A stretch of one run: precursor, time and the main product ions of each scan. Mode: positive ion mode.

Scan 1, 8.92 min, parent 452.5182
Peak m/z|relative abundance
149.0375|27
168.1404|27
173.0855|22
198.1045|27
198.2164|31
200.2395|48
256.2984|29
273.1843|27
283.2567|22
284.3341|52
300.2965|47
300.3284|555
301.3354|83
309.8098|27
310.3592|32
328.3582|25
336.1077|29
338.3765|33
354.0000|25
394.3327|22
413.2697|30
452.5161|999

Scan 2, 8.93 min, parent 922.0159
Peak m/z|relative abundance
109.1043|43
164.0179|48
188.0914|40
191.1238|44
192.1483|36
203.1445|35
208.1089|38
223.0612|65
239.2362|41
265.1434|39
279.2410|48
293.2039|41
299.0685|67
300.2643|35
325.0058|40
359.0326|63
371.1050|45
377.2777|64
395.0716|38
437.2811|38
453.3821|39
459.2752|39
461.3793|40
563.4965|36
612.4666|50
639.5037|38
709.5262|46
719.4253|44
752.5592|138
754.5693|36
756.6215|41
757.5966|40
780.6177|36
918.6841|38
919.0297|36
922.0139|999

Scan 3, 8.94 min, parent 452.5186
Peak m/z|relative abundance
110.0576|27
114.0923|22
121.0983|29
149.1347|25
158.1539|27
197.0989|20
201.2386|31
209.0706|23
210.0785|20
226.9065|20
235.1456|26
282.3178|35
283.1245|21
284.3297|44
295.1434|20
300.3227|382
301.3278|37
311.3091|23
326.7967|25
338.3770|21
366.4063|30
408.4508|24
416.3953|19
450.4977|83
452.5206|999

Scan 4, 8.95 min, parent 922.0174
Peak m/z|relative abundance
139.0794|56
146.0026|65
173.1376|59
180.1487|55
185.1271|56
223.0366|66
240.0578|86
253.0651|55
256.2570|54
281.2263|53
283.2399|66
292.2393|62
299.0620|88
324.3513|56
355.9416|73
359.0334|96
370.1598|59
445.1153|107
467.3482|50
564.5225|53
575.4879|60
585.4052|54
601.5189|74
632.4913|67
640.5137|61
677.9681|81
709.5013|58
716.5866|56
752.5535|155
788.6113|50
883.6847|51
917.6907|129
917.7267|92
919.7220|87
922.0104|999

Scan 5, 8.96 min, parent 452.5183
Peak m/z|relative abundance
119.0932|20
155.9894|16
171.1463|18
181.0953|17
187.0378|25
198.2175|17
200.2388|29
226.8894|18
256.3175|21
277.1172|17
282.3165|34
283.3226|21
284.3365|47
285.3349|34
300.3229|336
301.3292|51
308.3332|22
310.3526|25
324.3610|22
328.3637|17
329.3652|18
383.2458|18
450.5043|40
452.5160|999

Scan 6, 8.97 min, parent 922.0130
Peak m/z|relative abundance
101.0776|46
118.0940|76
125.1077|48
132.0954|46
160.0974|52
199.1576|65
214.1108|53
217.1963|61
223.0636|77
233.1573|54
237.1174|54
237.2236|61
240.0720|61
288.2322|49
319.2234|66
339.2902|60
355.0619|68
379.0564|47
381.2655|46
408.0476|51
491.3653|59
505.3834|50
574.4934|54
611.5375|51
628.4620|60
640.4969|69
709.5106|61
752.5441|74
759.5873|59
773.6164|55
885.7229|46
905.7155|51
917.7192|70
918.7175|98
919.7405|79
922.0150|999

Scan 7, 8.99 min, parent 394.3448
Peak m/z|relative abundance
134.1006|159
137.1333|14
172.0882|14
182.1152|17
185.0939|14
189.0129|15
189.1799|18
199.0930|17
241.1899|16
254.2895|13
282.3106|14
323.2582|37
324.2613|38
334.1129|13
378.1516|14
394.3456|999

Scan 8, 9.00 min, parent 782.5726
Peak m/z|relative abundance
167.0573|41
184.0755|999
207.9993|26
223.0656|70
224.0640|46
225.0594|27
226.0425|21
285.0116|29
287.0086|55
288.0092|20
299.0622|100
300.0635|67
301.0588|92
302.0608|42
355.0688|96
356.0721|122
357.0671|188
358.0679|106
359.0293|34
359.0647|48
360.0284|51
361.0263|77
362.0278|56
363.0238|34
371.0944|20
373.0951|41
374.0977|28
375.0809|24
431.0880|37
432.0945|28

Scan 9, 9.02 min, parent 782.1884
Peak m/z|relative abundance
167.0573|66
184.0753|702
223.0653|81
224.0645|33
225.0562|64
226.0473|19
285.0078|72
286.0132|34
287.0085|49
297.0841|25
299.0613|139
300.0636|73
301.0591|151
302.0583|39
303.0216|25
305.0166|20
355.0692|157
356.0681|107
357.0668|204
358.0687|100
359.0267|83
359.0634|48
360.0284|71
361.0267|119
362.0234|54
363.0219|23
371.0963|34
372.0998|43
373.0957|67
374.0946|49
375.0802|38
429.0874|20
430.0903|28
431.0860|48
432.0874|33
782.1886|999

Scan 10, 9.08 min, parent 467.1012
Peak m/z|relative abundance
109.0723|188
135.1190|191
149.0378|213
184.1345|207
212.2379|310
214.2550|178
272.2845|398
296.2949|184
340.3919|327
356.3891|915
357.3959|239
419.0731|207
465.2302|275
465.5405|217
467.1040|999

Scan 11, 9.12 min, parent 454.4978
Peak m/z|relative abundance
187.0363|53
200.2347|43
282.3111|60
284.3328|24
300.3252|999
301.3273|339
302.3327|44
338.3785|61
452.3707|20
452.5199|599

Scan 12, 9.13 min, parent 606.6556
Peak m/z|relative abundance
95.0871|30
123.1238|22
141.0968|17
158.1063|17
175.1541|16
227.1243|18
259.2014|18
267.2672|74
268.2712|16
277.2191|29
282.2853|49
282.3213|41
284.2949|20
296.3376|87
298.3171|16
300.3302|26
310.3012|21
313.2798|35
323.3245|104
326.3779|24
338.3974|16
341.3644|18
352.3967|60
353.3900|18
354.4157|20
356.2216|18
473.2691|19
589.6005|18
590.6548|17
592.5979|20
604.6404|41
606.6570|999

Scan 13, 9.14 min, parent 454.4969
Peak m/z|relative abundance
187.0403|69
282.3138|59
284.3314|35
300.3250|999
301.3282|200
302.3375|26
452.5159|429

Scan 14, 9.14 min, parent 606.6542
Peak m/z|relative abundance
95.0635|28
95.0914|19
107.0971|17
109.1059|20
123.1059|16
131.0805|20
135.1186|17
147.1099|16
149.1358|17
155.0163|22
183.1095|16
189.1145|18
221.1369|16
230.0664|19
267.2723|91
275.2761|18
277.2135|36
278.2203|22
282.3065|15
296.3321|84
310.3047|16
313.2675|17
323.3315|64
326.3643|19
328.3479|32
342.2081|16
352.3969|74
355.3821|30
379.3369|17
507.3907|17
589.4592|22
590.6398|26
603.5299|19
604.6459|22
604.6841|33
606.6525|999

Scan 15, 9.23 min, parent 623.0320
Peak m/z|relative abundance
204.9724|55
269.9369|40
287.9466|41
289.9422|76
291.9359|46
329.9594|48
331.9540|134
333.9494|42
351.9580|91
352.9496|41
353.9540|57
354.9421|41
373.9617|63
391.9731|36
393.9696|274
395.9644|43
413.9743|202
415.9716|117
455.9867|204
457.9809|53
475.9901|295
477.9888|404
478.9871|60
540.0054|999
541.0056|97
558.0151|358
559.0214|47
620.7091|134
623.0325|942

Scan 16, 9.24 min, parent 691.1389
Peak m/z|relative abundance
167.0568|19
194.1007|23
223.0655|187
224.0672|69
225.0468|138
226.0474|99
227.0195|32
227.0395|53
228.0380|21
265.2721|21
283.2807|26
285.0105|46
287.0032|25
287.0232|31
299.0614|240
300.0657|154
301.0621|190
304.0169|23
305.0157|29
355.0676|85
356.0710|109
357.0618|136
358.0709|90
359.0617|22
360.0355|26
361.0228|61
371.0992|22
373.0961|48
374.0854|30
430.0893|20
431.0861|33
432.0905|28
649.3895|25
669.6536|41
689.4878|20
691.1368|999

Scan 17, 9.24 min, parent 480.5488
Peak m/z|relative abundance
98.0626|15
139.0853|14
207.2075|14
210.1459|20
228.2696|19
231.0367|13
255.2900|18
256.2991|16
284.3372|19
310.3473|15
311.3661|13
312.3613|21
325.3218|15
328.3555|102
329.3563|20
356.3848|26
366.9568|15
369.0282|13
423.2441|18
478.5412|39
480.5478|999

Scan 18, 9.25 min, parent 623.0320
Peak m/z|relative abundance
247.9335|38
269.9370|57
274.9343|43
287.9483|57
289.9424|96
290.9257|40
291.9408|46
309.9504|38
311.9468|34
331.9539|89
333.9467|51
349.9591|35
351.9633|124
353.9532|48
373.9627|57
393.9707|231
395.9666|54
413.9784|148
415.9709|151
416.9578|36
455.9885|222
457.9837|70
475.9943|268
477.9900|394
478.9881|79
540.0067|999
541.0051|120
558.0180|299
559.0192|40
620.7054|118
623.0330|930

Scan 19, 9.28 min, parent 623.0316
Peak m/z|relative abundance
125.9962|42
204.9745|37
269.9388|54
274.9309|51
287.9482|60
289.9448|89
290.9271|54
311.9458|36
329.9575|54
331.9534|126
333.9502|43
351.9587|76
352.9417|46
353.9562|45
373.9601|39
393.9703|243
395.9686|53
413.9766|134
415.9716|166
455.9875|277
457.9830|84
475.9931|264
477.9902|426
478.9793|50
494.0018|35
540.0062|999
541.0075|123
558.0153|354
620.7076|85
623.0327|847

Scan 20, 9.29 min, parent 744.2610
Peak m/z|relative abundance
111.1262|44
114.1321|44
133.9801|47
141.0877|39
142.0319|46
167.0588|47
181.1208|48
184.0760|312
205.1888|46
247.1680|40
265.2536|144
267.2666|101
285.3264|49
287.2725|40
298.2208|53
299.0731|52
300.9967|39
306.2813|64
307.1646|46
308.2916|97
339.2921|100
359.0210|53
388.2767|41
416.0427|76
432.0443|46
463.3061|39
482.2527|45
486.3630|47
603.5233|88
604.5300|56
604.5847|81
605.4412|43
605.4828|44
605.5489|999
606.5526|333
607.5557|42

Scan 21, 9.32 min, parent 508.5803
Peak m/z|relative abundance
256.3019|33
284.3321|27
285.3336|8
338.3745|10
356.3870|106
357.3897|19
506.5591|6
508.5799|999

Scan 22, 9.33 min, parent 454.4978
Peak m/z|relative abundance
282.3138|78
284.3274|21
300.3250|999
301.3269|195
452.5184|196

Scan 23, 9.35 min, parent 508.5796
Peak m/z|relative abundance
254.2858|6
256.2990|34
272.3009|6
282.3184|5
284.3300|26
285.3319|13
296.2996|6
312.3690|5
338.3718|19
340.3840|7
356.3858|104
357.3902|23
505.3414|5
506.5673|14
508.5792|999

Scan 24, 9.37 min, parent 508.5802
Peak m/z|relative abundance
256.3031|32
257.3015|9
282.3097|6
284.3302|22
285.3279|8
338.3773|11
356.3886|107
357.3924|18
506.5580|11
508.5794|999

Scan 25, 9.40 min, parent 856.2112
Peak m/z|relative abundance
167.0574|43
223.0642|80
224.0668|45
225.0461|49
226.0482|31
227.0429|25
239.0938|22
285.0090|62
286.0097|42
287.0064|53
298.0825|22
299.0614|127
300.0619|94
301.0595|112
302.0584|41
305.0214|25
355.0695|237
356.0699|175
357.0665|274
358.0673|113
359.0283|92
359.0630|48
360.0276|90
361.0243|118
362.0266|53
371.1024|76
372.1002|70
373.0971|85
374.0908|38
375.0814|35
429.0870|42
430.0847|41
431.0871|76
432.0853|40
447.1181|22
856.2095|999

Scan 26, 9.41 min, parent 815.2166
Peak m/z|relative abundance
147.0701|39
149.0485|66
167.0579|483
168.0574|63
184.0763|36
221.0862|52
225.0439|331
226.0456|42
227.0403|35
239.0954|711
240.0965|136
241.0931|89
281.0519|115
285.0086|281
286.0092|77
299.0612|887
300.0620|235
301.0610|130
303.0211|145
341.0188|57
344.9757|138
346.9771|48
355.0678|999
356.0697|307
357.0681|173
359.0270|382
360.0291|97
361.0265|64
373.0764|137
374.0796|52
415.0348|193
416.0355|48
417.0350|51
418.9929|158
420.9903|48
429.0967|60

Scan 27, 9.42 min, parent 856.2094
Peak m/z|relative abundance
167.0569|60
168.0553|53
223.0647|189
224.0658|79
225.0573|124
226.0599|44
239.0926|48
283.0519|39
285.0070|155
287.0065|80
299.0616|250
300.0624|113
301.0601|141
302.0597|62
303.0616|55
304.0204|57
306.0245|43
355.0704|429
356.0683|343
357.0673|482
358.0680|181
359.0294|145
360.0284|156
361.0249|137
362.0337|59
371.0989|83
372.0983|128
373.0918|109
374.0920|70
375.0740|72
429.0840|81
430.0900|86
431.0898|108
432.0878|64
447.1180|60
856.2107|999

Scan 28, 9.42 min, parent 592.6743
Peak m/z|relative abundance
284.3263|17
309.3260|49
310.3107|412
311.3145|83
312.3090|9
327.3349|99
340.3930|16
356.3857|38
590.6552|46
592.6735|999

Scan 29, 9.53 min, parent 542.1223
Peak m/z|relative abundance
123.0828|13
167.0575|28
168.0636|16
169.0524|19
170.0518|24
225.0628|12
226.0421|12
243.0934|15
256.2665|17
264.2628|13
282.2755|25
284.0487|19
284.2573|12
284.2950|20
299.0678|18
300.0307|17
300.0649|32
300.2874|12
300.3213|21
301.0598|131
301.3329|40
302.0562|61
303.0584|41
327.9821|11
329.1323|11
346.9695|25
347.9685|11
358.0551|12
361.0225|16
362.0224|14
363.0229|18
538.6158|106
539.6193|132
540.5234|20
540.5599|12
542.1216|999

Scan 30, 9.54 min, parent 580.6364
Peak m/z|relative abundance
109.1049|74
165.1684|38
167.0503|67
175.1142|37
213.1787|52
239.0955|110
239.2420|40
239.2773|46
265.2472|37
268.3000|126
281.0475|44
282.0578|50
282.2430|41
283.0273|55
295.3000|120
296.3310|235
299.0611|183
300.0686|124
300.3230|55
306.2784|52
312.3651|48
324.3581|113
325.3662|50
326.3881|91
344.9805|57
357.3953|49
381.3974|38
400.4117|52
417.0428|59
455.2422|38
562.6315|92
577.6498|78
578.2404|40
578.6524|999
580.6367|951

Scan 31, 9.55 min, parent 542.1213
Peak m/z|relative abundance
150.0466|30
151.0428|32
167.0583|66
168.0559|35
169.0590|54
208.2054|18
222.0860|22
225.0409|19
226.0488|30
227.0423|18
229.0347|26
237.1158|21
282.2889|29
282.3373|22
283.3050|23
284.0368|26
284.2937|24
299.0571|64
300.0597|99
300.2939|32
300.3213|33
301.0597|82
301.3279|75
302.0619|108
303.0640|49
303.2740|21
311.2927|56
346.9704|50
347.9846|38
418.0335|36
419.0337|22
538.6188|207
539.4183|19
539.6268|200
540.4470|19
542.1224|999

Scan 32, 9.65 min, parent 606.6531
Peak m/z|relative abundance
97.1072|26
146.1256|29
163.0755|27
177.1437|24
254.2916|25
266.2502|24
267.2669|58
280.2565|27
282.3139|49
284.2943|44
284.3286|35
296.3312|54
323.2327|26
323.3252|184
324.3342|54
326.3543|25
328.3568|124
340.3956|26
350.3810|27
352.3883|168
437.1971|27
539.9532|24
586.6520|27
590.6756|31
604.4155|36
604.4911|31
604.6803|31
606.6551|999

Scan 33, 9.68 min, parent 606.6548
Peak m/z|relative abundance
111.1224|29
123.1189|37
139.1152|31
175.0329|25
181.1179|28
228.2263|37
267.2768|87
268.2745|25
269.2829|29
280.2702|36
284.3289|59
296.3087|31
296.3351|66
298.3038|38
308.2320|27
310.3040|31
323.3356|100
324.2803|52
327.3834|28
340.4037|36
347.0152|27
350.2165|25
352.4007|91
354.2959|32
356.3880|37
405.3338|35
469.3258|30
589.6136|33
590.6630|32
604.6414|57
606.6546|999

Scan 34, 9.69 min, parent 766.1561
Peak m/z|relative abundance
164.0112|163
184.0744|101
199.0367|40
223.0639|157
224.0679|43
225.0617|317
226.0384|42
227.0444|51
285.0076|59
286.0168|92
287.0137|49
288.0049|51
297.0843|59
299.0617|488
300.0640|173
301.0644|168
302.0608|104
303.0097|64
355.0668|144
356.0694|97
357.0637|357
358.0669|61
360.0214|75
361.0291|151
362.0306|42
363.0218|50
373.0799|75
374.0808|66
374.1130|77
375.0766|48
431.0819|94
496.3680|48
528.3960|48
605.5455|51
763.5692|68
766.1650|999

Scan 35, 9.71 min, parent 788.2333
Peak m/z|relative abundance
167.0557|75
184.0746|999
185.0789|78
186.0807|25
223.0638|63
225.0432|60
237.0801|302
238.0804|56
239.0994|43
281.0507|23
285.0099|99
297.0754|20
299.0627|280
300.0477|26
301.0600|20
303.0182|32
341.0193|33
355.0684|340
356.0668|102
359.0253|182
360.0319|72
371.0986|49
372.1014|45
373.0825|46
415.0398|26
429.0860|97
430.0863|28
786.6031|37

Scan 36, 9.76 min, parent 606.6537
Peak m/z|relative abundance
137.1299|29
151.1478|27
181.1252|22
237.2128|24
251.2095|25
267.2719|52
268.2737|38
275.1404|24
284.3268|28
287.2725|30
296.3282|62
297.3340|46
309.3180|22
310.3163|42
323.3339|77
324.3397|25
328.3425|42
352.4016|59
356.3916|23
550.5901|25
590.6464|26
604.4275|23
606.6540|999

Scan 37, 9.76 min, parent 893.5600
Peak m/z|relative abundance
113.0964|35
167.0569|31
168.0553|67
173.1254|35
201.1643|43
235.0950|30
239.1040|74
242.0863|30
247.1720|38
260.2050|33
285.0002|33
291.1957|32
295.1031|52
305.9766|42
319.2173|40
359.0212|33
413.3335|40
423.2029|31
470.3692|33
517.2507|32
535.9708|35
539.1330|45
539.2370|999
540.2446|435
540.4841|33
541.2108|40
575.4998|36
583.2375|33
586.5031|40
600.5028|33
610.9811|32
615.2537|221
616.2664|68
642.5491|33
653.4567|33
726.5007|33

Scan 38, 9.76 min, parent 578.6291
Peak m/z|relative abundance
113.1029|59
169.0522|46
193.1236|54
226.2337|47
242.2784|63
267.2740|87
268.2981|63
269.3100|59
270.2907|66
271.3163|103
295.2499|52
296.3218|116
296.3582|51
300.3075|53
324.3586|173
326.3523|119
326.3821|92
328.3537|56
352.3896|66
438.4745|51
561.3907|54
562.6331|189
575.4086|95
576.4206|49
576.6558|140
578.6279|999

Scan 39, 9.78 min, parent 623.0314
Peak m/z|relative abundance
125.9936|38
204.9807|60
245.9363|48
267.9381|34
269.9369|36
282.2773|45
287.9484|57
289.9445|91
290.9302|46
291.9372|38
300.2891|43
300.3253|104
329.9579|64
331.9554|142
333.9452|48
351.9618|123
353.9574|44
373.9630|52
391.9727|48
393.9695|229
395.9605|41
413.9795|164
414.9700|38
415.9706|183
455.9863|245
457.9851|52
475.9935|232
477.9878|431
478.9925|57
494.0071|38
540.0063|999
541.0123|135
558.0139|327
559.0176|42
620.7080|235
623.0347|820

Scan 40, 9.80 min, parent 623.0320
Peak m/z|relative abundance
204.9780|91
245.9362|40
247.9320|42
269.9384|59
282.2836|60
287.9474|56
289.9432|74
291.9380|76
300.2881|77
300.3226|126
301.3301|35
311.9445|49
329.9573|103
331.9534|156
332.9333|45
333.9490|112
351.9565|132
352.9655|36
353.9568|56
393.9703|378
395.9655|60
411.9924|41
413.9759|191
415.9725|170
455.9846|275
457.9831|118
475.9954|297
477.9884|522
478.9875|84
540.0049|999
541.0104|66
558.0153|356
559.0112|69
620.6426|49
620.7037|261
623.0331|887

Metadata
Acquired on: maXis
Study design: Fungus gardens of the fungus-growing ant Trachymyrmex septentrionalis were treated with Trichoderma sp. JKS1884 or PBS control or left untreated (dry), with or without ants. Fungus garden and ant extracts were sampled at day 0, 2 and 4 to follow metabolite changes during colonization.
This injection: run type: blank
Dataset: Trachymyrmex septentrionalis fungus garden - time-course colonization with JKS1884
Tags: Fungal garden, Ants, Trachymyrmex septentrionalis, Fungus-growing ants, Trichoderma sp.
